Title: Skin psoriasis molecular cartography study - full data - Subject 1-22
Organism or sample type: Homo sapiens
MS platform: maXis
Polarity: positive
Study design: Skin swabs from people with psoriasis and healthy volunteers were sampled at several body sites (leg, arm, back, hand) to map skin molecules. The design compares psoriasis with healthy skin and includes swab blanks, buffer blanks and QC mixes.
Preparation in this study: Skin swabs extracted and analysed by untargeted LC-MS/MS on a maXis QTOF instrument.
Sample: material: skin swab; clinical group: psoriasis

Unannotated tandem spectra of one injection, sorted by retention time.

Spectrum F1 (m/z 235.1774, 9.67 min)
86.0946 (14), 87.0961 (1), 147.0112 (1), 162.0899 (1), 190.0195 (1), 192.8925 (1), 235.1805 (100)

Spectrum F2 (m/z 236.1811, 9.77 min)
86.0940 (97), 87.1002 (12), 147.0073 (14), 148.0081 (14), 151.1118 (4), 168.0316 (10), 191.0186 (9), 236.1817 (100)

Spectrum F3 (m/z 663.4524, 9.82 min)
190.9084 (3), 195.0718 (3), 237.1897 (2), 251.0404 (2), 291.2158 (2), 305.0946 (2), 315.0985 (2), 327.0791 (19), 328.0810 (5), 329.0729 (2), 383.1431 (22), 384.1439 (8), 385.1607 (2), 429.2506 (2), 439.2072 (26), 445.3627 (2), 495.2647 (35), 496.2704 (17), 531.6942 (2), 551.3320 (22), 552.3317 (16), 553.3544 (4), 595.1487 (2), 607.3853 (18), 608.3915 (16), 609.3943 (2), 661.3760 (2), 663.4470 (100)

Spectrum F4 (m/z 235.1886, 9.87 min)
86.0958 (100), 105.0028 (12), 134.9831 (10), 168.0467 (7), 178.1010 (12), 190.0223 (14), 191.1205 (8)

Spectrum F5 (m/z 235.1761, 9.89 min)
86.0941 (100), 87.0983 (11), 104.0042 (9), 148.0079 (6), 150.0682 (11), 168.0396 (8), 169.0338 (7), 190.0160 (11), 217.1189 (9)
